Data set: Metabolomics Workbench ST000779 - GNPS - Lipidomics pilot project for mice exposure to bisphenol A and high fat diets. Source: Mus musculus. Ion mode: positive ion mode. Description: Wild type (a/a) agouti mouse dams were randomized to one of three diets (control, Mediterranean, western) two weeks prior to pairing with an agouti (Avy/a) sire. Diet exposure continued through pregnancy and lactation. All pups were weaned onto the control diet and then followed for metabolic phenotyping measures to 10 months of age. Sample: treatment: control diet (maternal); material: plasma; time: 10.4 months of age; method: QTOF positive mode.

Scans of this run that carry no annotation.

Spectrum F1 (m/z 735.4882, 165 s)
[295.1945] 0.09
[313.2064] 0.11
[369.2333] 0.11
[387.2426] 0.10
[607.4653] 0.14
[617.1808] 0.09
[625.4736] 0.18
[638.3112] 0.12
[656.1716] 0.10
[666.2223] 0.12
[699.5118] 0.30
[727.3853] 0.20
[727.6048] 0.48
[735.4859] 1.00

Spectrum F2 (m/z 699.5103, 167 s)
[295.1945] 0.12
[313.2060] 0.20
[337.2935] 0.74
[369.2327] 0.08
[387.2424] 0.25
[461.2811] 0.05
[522.1438] 0.06
[595.1742] 0.06
[607.4610] 0.28
[625.4711] 0.28
[639.1641] 0.13
[639.3109] 0.07
[657.1710] 0.52
[699.5054] 1.00

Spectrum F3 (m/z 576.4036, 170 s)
[182.0969] 0.06
[184.0733] 0.07
[337.2924] 0.08
[363.1945] 0.09
[378.2227] 1.00
[531.2748] 0.13
[558.3884] 0.02
[558.4573] 0.03
[559.3804] 0.02
[576.4058] 0.43

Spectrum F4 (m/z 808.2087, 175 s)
[294.3167] 0.03
[448.3191] 0.02
[466.3290] 0.12
[555.1660] 0.02
[614.1813] 0.96
[616.1778] 0.02
[808.2079] 1.00

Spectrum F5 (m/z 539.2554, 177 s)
[159.0806] 0.09
[184.0735] 0.08
[231.0789] 0.02
[379.2287] 0.07
[379.2819] 1.00
[521.3794] 0.04
[539.2568] 0.21

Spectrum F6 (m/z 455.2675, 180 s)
[261.1173] 0.04
[300.2331] 0.06
[321.2110] 1.00
[339.2211] 0.93
[353.2370] 0.03
[365.2338] 0.02
[379.2546] 0.02
[381.2675] 0.02
[382.3109] 0.52
[395.2473] 0.35
[455.2692] 1.00

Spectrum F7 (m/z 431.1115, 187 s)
[116.9688] 0.03
[165.0905] 0.05
[195.0356] 0.66
[237.0826] 1.00
[265.2520] 0.02
[339.2921] 0.06
[357.2994] 0.05
[367.2842] 0.04
[379.2827] 0.98
[431.1130] 0.05

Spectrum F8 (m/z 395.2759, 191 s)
[140.9860] 0.02
[201.0437] 0.18
[219.0531] 0.08
[253.2521] 0.18
[271.2643] 0.06
[283.2628] 0.12
[327.2902] 1.00
[345.3012] 0.27
[395.2770] 0.09

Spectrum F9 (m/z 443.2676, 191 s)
[219.0563] 0.10
[253.2519] 0.08
[283.2658] 0.07
[309.2102] 0.63
[323.2280] 0.19
[327.2207] 0.66
[327.2900] 0.46
[341.2367] 0.22
[345.3000] 0.15
[383.2467] 0.23
[395.0724] 0.10
[395.2799] 0.16
[415.2082] 0.24
[443.2684] 1.00

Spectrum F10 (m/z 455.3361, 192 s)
[219.0563] 0.07
[309.2142] 0.34
[323.2239] 0.09
[327.2214] 1.00
[327.2894] 0.18
[341.2396] 0.28
[345.2349] 0.10
[345.3008] 0.07
[383.2494] 0.11
[395.2840] 0.05
[415.2101] 0.16
[443.2678] 0.69
[443.3388] 0.07
[455.3351] 0.84

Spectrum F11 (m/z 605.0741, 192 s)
[217.0174] 1.00
[309.2104] 0.08
[327.2217] 0.29
[327.2928] 0.06
[341.2377] 0.09
[411.0468] 0.79
[415.2109] 0.03
[429.0430] 0.03
[443.2677] 0.24
[455.2610] 0.03
[455.3359] 0.35
[547.3126] 0.10
[587.0487] 0.08
[605.0713] 0.13

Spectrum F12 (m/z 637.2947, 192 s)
[165.0903] 0.24
[232.9827] 0.07
[250.9922] 0.08
[411.0478] 0.16
[431.3870] 1.00
[442.9886] 0.08
[443.2586] 0.09
[503.2386] 0.38
[517.2512] 0.12
[577.2747] 0.57
[607.4184] 0.14
[619.0089] 0.10
[624.4478] 0.61
[637.2993] 0.52

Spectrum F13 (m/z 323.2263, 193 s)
[195.0363] 1.00
[253.0922] 0.08
[323.2266] 0.43

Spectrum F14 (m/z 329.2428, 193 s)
[195.0361] 0.74
[229.1130] 0.02
[243.1235] 0.04
[253.0891] 0.07
[253.1501] 0.03
[323.2268] 0.59
[323.2776] 0.02
[329.2433] 1.00

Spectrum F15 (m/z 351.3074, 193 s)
[99.0649] 0.01
[146.8727] 0.01
[195.0362] 0.09
[197.1261] 0.01
[277.2730] 0.01
[323.2263] 0.08
[329.1970] 0.01
[329.2444] 0.27
[329.2979] 0.05
[333.3050] 0.01
[341.2377] 0.26
[351.3099] 1.00

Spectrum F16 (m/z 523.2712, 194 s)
[195.0370] 0.03
[217.0180] 0.07
[239.0007] 0.21
[277.2719] 0.02
[323.2280] 0.04
[329.2425] 0.18
[329.3009] 0.03
[341.2352] 0.13
[351.3104] 1.00
[523.2734] 0.09

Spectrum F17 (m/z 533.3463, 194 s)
[59.0636] 0.03
[195.0340] 0.05
[217.0197] 0.12
[238.9999] 0.36
[323.2257] 0.03
[323.2405] 0.03
[329.2442] 0.22
[329.3348] 0.03
[339.2873] 0.04
[341.2373] 0.16
[351.3091] 1.00
[523.2731] 0.17
[523.3618] 0.05
[533.3486] 0.07

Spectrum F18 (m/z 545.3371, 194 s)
[201.0451] 0.42
[219.0544] 0.28
[239.0019] 0.45
[329.2474] 0.18
[329.2980] 0.07
[341.2385] 0.12
[351.3099] 1.00
[503.2162] 0.08
[523.2735] 0.17
[533.2535] 0.08
[533.3464] 0.29
[533.3913] 0.12
[533.4425] 0.11
[545.3394] 0.40

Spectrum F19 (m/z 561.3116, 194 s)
[201.0433] 0.07
[217.0180] 1.00
[219.0553] 0.12
[238.9998] 0.07
[329.2450] 0.04
[351.3096] 0.14
[367.2840] 0.09
[519.2881] 0.11
[533.3489] 0.05
[545.2408] 0.05
[545.2706] 0.09
[545.3409] 0.22
[545.3976] 0.08
[561.3106] 0.16

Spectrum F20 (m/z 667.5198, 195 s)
[217.0176] 0.23
[309.2109] 0.11
[323.2287] 0.03
[327.2213] 0.14
[341.2358] 0.04
[351.3087] 0.02
[367.2820] 0.04
[383.2444] 0.04
[519.2879] 0.04
[545.3400] 0.04
[561.2249] 0.03
[561.3091] 0.08
[607.4973] 0.02
[667.5184] 1.00

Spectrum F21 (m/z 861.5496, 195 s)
[217.0191] 0.04
[309.2111] 0.07
[325.0287] 0.02
[327.2219] 0.17
[341.2353] 0.04
[345.2320] 0.03
[383.2458] 0.06
[503.2388] 0.11
[517.2517] 0.04
[561.3095] 0.03
[577.2747] 0.23
[667.2267] 0.03
[667.5189] 1.00
[861.5460] 0.42

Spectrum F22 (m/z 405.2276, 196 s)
[195.0345] 0.06
[323.2262] 0.15
[341.2385] 0.20
[364.2543] 0.02
[367.2836] 1.00
[405.2292] 0.06

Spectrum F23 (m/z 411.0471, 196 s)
[217.0182] 1.00
[341.2374] 0.04
[367.2831] 0.11
[411.0481] 0.17

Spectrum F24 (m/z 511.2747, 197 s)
[59.0626] 0.20
[217.0177] 0.42
[250.9970] 0.08
[269.0063] 0.26
[342.9188] 0.12
[360.9296] 0.18
[408.9811] 0.08
[411.0479] 0.21
[427.0121] 0.21
[445.0239] 1.00
[487.0384] 0.15
[487.2289] 0.26
[487.3564] 0.11
[511.2772] 0.19

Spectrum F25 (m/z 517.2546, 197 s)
[217.0188] 0.38
[269.0033] 0.30
[342.9173] 0.17
[360.9252] 0.12
[408.9847] 0.12
[411.0468] 0.32
[427.0159] 0.19
[445.0246] 1.00
[446.2383] 0.14
[487.0364] 0.22
[487.2340] 0.32
[511.2671] 0.33
[511.3612] 0.98
[517.2599] 0.92

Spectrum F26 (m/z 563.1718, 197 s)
[195.0337] 0.05
[250.9925] 0.05
[269.0031] 0.11
[360.9240] 0.06
[427.0067] 0.06
[445.0242] 0.15
[476.2075] 0.06
[487.0261] 0.05
[511.2816] 0.09
[511.3546] 0.20
[517.2531] 0.33
[517.3832] 0.06
[533.1566] 0.13
[563.1730] 1.00

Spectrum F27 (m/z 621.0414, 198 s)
[250.9926] 0.06
[269.0026] 0.09
[324.9079] 0.08
[342.9178] 0.12
[384.9655] 0.05
[427.0120] 0.49
[445.0207] 0.70
[511.3488] 0.08
[517.2542] 0.19
[533.1567] 0.06
[563.1718] 0.96
[563.2651] 0.08
[603.0308] 0.51
[621.0400] 1.00

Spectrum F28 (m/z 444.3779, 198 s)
[59.0634] 1.00
[165.0921] 0.05
[195.0328] 0.03
[277.2121] 0.02
[315.1806] 0.12
[328.2259] 0.06
[342.2478] 0.02
[427.3021] 0.15
[427.3357] 0.04
[444.3804] 0.46

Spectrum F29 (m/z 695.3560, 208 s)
[59.0632] 0.06
[309.2307] 0.02
[326.3058] 1.00
[326.3828] 0.03
[579.5400] 0.02
[580.5350] 0.22
[617.1777] 0.03
[695.3578] 0.67

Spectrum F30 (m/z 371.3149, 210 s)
[116.9677] 0.13
[184.8551] 0.05
[195.0356] 1.00
[265.2524] 0.02
[267.2682] 0.06
[268.9491] 0.09
[295.0007] 0.03
[309.2795] 0.28
[310.9966] 0.13
[329.0063] 0.28
[341.3049] 0.32
[353.0444] 0.07
[359.3167] 0.05
[371.3161] 0.07

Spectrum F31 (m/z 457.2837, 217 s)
[323.2265] 0.62
[341.2374] 0.61
[341.3058] 0.07
[359.2477] 0.04
[381.3008] 0.01
[397.2636] 0.14
[453.3201] 0.43
[457.2845] 1.00

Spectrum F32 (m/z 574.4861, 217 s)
[279.2339] 0.02
[323.2263] 0.44
[341.2373] 1.00
[355.2521] 0.02
[359.2505] 0.09
[397.2662] 0.12
[453.3208] 0.09
[457.2844] 0.99
[557.4576] 0.11
[574.4835] 0.05

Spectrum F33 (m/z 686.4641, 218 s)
[279.1230] 0.14
[323.2281] 0.13
[341.2363] 0.73
[397.2607] 0.15
[445.1875] 0.25
[453.3191] 0.12
[457.2862] 1.00
[539.4420] 0.11
[557.4556] 0.40
[574.2855] 0.10
[574.3657] 0.13
[574.3967] 0.11
[574.4514] 0.13
[686.4603] 0.41

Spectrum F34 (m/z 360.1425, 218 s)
[57.0735] 0.07
[71.0879] 0.06
[81.0715] 0.03
[85.1028] 0.04
[95.0868] 0.05
[97.1025] 0.03
[109.1021] 0.03
[250.2617] 0.04
[267.2689] 0.10
[268.2726] 0.31
[285.2798] 0.04
[286.2834] 0.09
[341.3060] 0.22
[342.3092] 1.00

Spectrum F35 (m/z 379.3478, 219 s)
[270.2774] 0.02
[342.3101] 0.05
[344.3135] 0.14
[362.3235] 0.10
[365.3244] 1.00

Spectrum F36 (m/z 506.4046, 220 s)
[286.3138] 0.26
[337.2508] 0.11
[341.3072] 0.23
[355.2605] 0.10
[359.3122] 0.11
[383.3028] 1.00
[413.3319] 0.11
[431.3394] 0.09
[441.3134] 0.27
[441.3509] 0.11
[448.3596] 0.08
[462.2728] 0.21
[480.2772] 0.78
[506.4055] 0.11

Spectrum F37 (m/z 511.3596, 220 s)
[286.3112] 0.04
[337.2533] 0.02
[341.3038] 0.06
[355.2635] 0.02
[359.3209] 0.02
[383.3024] 0.20
[397.3354] 0.03
[413.3228] 0.03
[441.3082] 0.06
[441.3592] 0.02
[462.2651] 0.06
[480.2740] 0.12
[481.2660] 0.02
[511.3600] 1.00

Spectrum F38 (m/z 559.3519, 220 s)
[201.0440] 0.41
[219.0543] 0.14
[323.2246] 0.02
[324.2277] 0.02
[341.2374] 0.02
[341.3085] 0.04
[365.3242] 0.10
[383.3056] 0.07
[415.2809] 0.02
[441.3032] 0.03
[462.2661] 0.02
[480.2783] 0.07
[511.3601] 1.00
[559.3551] 0.61

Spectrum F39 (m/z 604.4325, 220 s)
[184.0737] 0.07
[201.0445] 0.28
[219.0536] 0.29
[323.2285] 0.05
[341.2393] 0.07
[343.2409] 0.05
[345.2296] 0.07
[365.3262] 0.21
[417.2773] 0.05
[511.3595] 0.73
[558.9456] 0.05
[559.3526] 1.00
[559.4554] 0.07
[604.4340] 0.51

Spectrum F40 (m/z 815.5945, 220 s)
[323.2266] 0.13
[341.2374] 0.05
[381.2992] 0.31
[397.2634] 0.08
[415.2734] 0.05
[457.2841] 0.81
[663.5259] 0.08
[681.5340] 0.08
[739.6003] 0.02
[755.5710] 0.37
[815.5933] 1.00

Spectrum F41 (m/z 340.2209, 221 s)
[146.9416] 0.06
[155.0774] 0.02
[249.2564] 0.10
[267.2722] 1.00

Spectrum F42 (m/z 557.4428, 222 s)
[223.0495] 0.05
[245.1577] 0.10
[323.2264] 0.23
[341.2369] 0.08
[341.3050] 0.04
[378.2891] 1.00
[378.7910] 0.03
[381.2994] 0.42
[397.2690] 0.14
[415.2728] 0.16
[557.4424] 0.75

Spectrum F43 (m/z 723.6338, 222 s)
[217.0187] 0.10
[365.3250] 1.00
[378.2894] 0.13
[557.4440] 0.09
[575.3234] 0.03
[663.5236] 0.03
[723.6307] 0.31

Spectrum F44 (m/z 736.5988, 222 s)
[341.3037] 0.41
[342.3071] 0.51
[343.3114] 0.27
[359.3170] 0.56
[360.3196] 0.92
[361.3223] 0.57
[365.3241] 1.00
[376.3418] 0.38
[377.3452] 0.49
[378.2901] 0.83
[378.3489] 0.25
[557.4420] 0.83
[723.5430] 0.11
[723.6325] 0.25

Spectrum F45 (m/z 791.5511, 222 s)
[184.0729] 0.01
[323.2263] 0.11
[341.2369] 0.08
[378.2886] 0.02
[397.2622] 0.07
[415.2747] 0.11
[433.2405] 0.07
[489.3108] 0.02
[557.4403] 0.02
[663.5234] 0.18
[681.5334] 0.21
[747.5894] 0.27
[755.5730] 0.40
[791.5505] 1.00

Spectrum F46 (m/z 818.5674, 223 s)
[323.2256] 0.08
[341.2370] 0.05
[378.2889] 0.01
[397.2629] 0.06
[415.2741] 0.03
[433.2424] 0.01
[460.2588] 0.48
[557.4404] 0.02
[663.5212] 0.05
[681.5364] 0.07
[747.5952] 0.02
[755.5703] 0.12
[791.5508] 0.18
[818.5690] 1.00

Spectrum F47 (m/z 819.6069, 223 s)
[323.2260] 0.14
[324.2305] 0.03
[341.2366] 0.17
[397.2629] 0.10
[398.2657] 0.04
[415.2786] 0.03
[460.2590] 1.00
[461.2644] 0.38
[663.5190] 0.02
[681.5340] 0.04
[755.5727] 0.07
[756.5750] 0.04
[759.5691] 0.03
[791.5497] 0.05

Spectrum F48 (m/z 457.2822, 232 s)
[323.2252] 0.10
[341.2377] 0.14
[341.3091] 0.06
[342.3399] 0.03
[359.3153] 0.02
[381.2984] 1.00
[396.9938] 0.03
[397.2624] 0.04
[457.2858] 0.21

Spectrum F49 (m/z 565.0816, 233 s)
[195.0358] 0.25
[268.9506] 0.02
[310.9974] 0.05
[329.0078] 0.13
[341.2372] 0.04
[353.0441] 0.02
[371.0552] 1.00
[381.2987] 0.09
[457.2855] 0.05
[565.0827] 0.07

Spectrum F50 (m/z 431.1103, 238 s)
[116.9682] 0.03
[195.0360] 0.67
[237.0834] 1.00
[298.2834] 0.03
[431.1118] 0.06

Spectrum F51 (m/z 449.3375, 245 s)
[59.0634] 0.86
[195.0352] 0.04
[255.0026] 0.07
[279.0993] 0.04
[324.3264] 1.00
[325.3293] 0.03
[330.9368] 0.02
[353.3426] 0.04
[370.3316] 0.50
[370.3901] 0.03
[371.0554] 0.04
[388.9754] 0.03
[431.0200] 0.04
[449.3381] 0.52

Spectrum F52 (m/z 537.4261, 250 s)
[59.0636] 0.07
[239.0009] 0.02
[395.3136] 0.16
[423.3085] 1.00
[537.4255] 0.14

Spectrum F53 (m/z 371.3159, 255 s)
[116.9682] 0.10
[184.8554] 0.05
[195.0357] 1.00
[268.9495] 0.10
[295.0021] 0.02
[310.9972] 0.13
[329.0075] 0.27
[353.0436] 0.07
[371.3167] 0.04

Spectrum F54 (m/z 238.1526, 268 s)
[84.0827] 0.05
[116.9677] 0.29
[117.9720] 0.16
[134.9775] 0.04
[152.9885] 0.03
[154.0624] 0.02
[154.0968] 0.04
[155.0831] 0.03
[179.0816] 0.04
[195.0360] 0.54
[196.0391] 1.00
[196.1068] 0.05
[196.1452] 0.07
[238.1550] 0.21

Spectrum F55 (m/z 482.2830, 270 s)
[105.0701] 0.03
[283.1756] 0.07
[284.1426] 0.04
[296.3306] 0.02
[300.1732] 0.03
[303.3059] 0.12
[321.3150] 0.17
[338.3414] 0.93
[362.1916] 0.07
[377.2136] 0.09
[378.2210] 0.13
[441.2890] 0.03
[467.2579] 0.06
[482.2836] 1.00

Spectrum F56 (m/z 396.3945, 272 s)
[59.0636] 0.32
[149.0226] 0.11
[340.3497] 0.09
[343.3195] 0.03
[360.3243] 1.00
[396.3947] 0.05

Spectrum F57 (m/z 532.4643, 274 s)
[156.1386] 0.02
[195.0359] 0.06
[223.0520] 0.14
[241.0626] 0.05
[248.1862] 0.03
[287.0222] 0.03
[305.0335] 0.03
[325.3105] 0.04
[437.1285] 0.03
[440.4108] 0.02
[493.1912] 1.00
[515.3560] 0.04
[532.4578] 0.47

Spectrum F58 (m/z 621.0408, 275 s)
[269.0042] 0.08
[324.9077] 0.06
[325.3101] 0.06
[342.9184] 0.11
[360.9286] 0.07
[427.0112] 0.40
[445.0224] 0.73
[493.1915] 0.30
[509.1864] 0.12
[532.3820] 0.17
[532.4572] 0.63
[565.2460] 0.09
[603.0294] 0.53
[621.0413] 1.00

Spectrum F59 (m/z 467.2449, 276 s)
[179.0033] 0.03
[194.9986] 0.03
[197.0107] 0.03
[198.9947] 0.03
[213.0094] 0.04
[214.9855] 0.08
[229.0023] 0.12
[265.0764] 0.05
[281.0696] 0.04
[297.0644] 0.03
[409.3310] 0.50
[427.2528] 0.88
[445.0197] 0.05
[467.2448] 1.00

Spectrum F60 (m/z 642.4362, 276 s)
[119.0872] 0.03
[409.3304] 0.15
[427.2535] 0.32
[467.2437] 1.00
[625.4099] 0.24
[625.4402] 0.03
[642.4421] 0.12
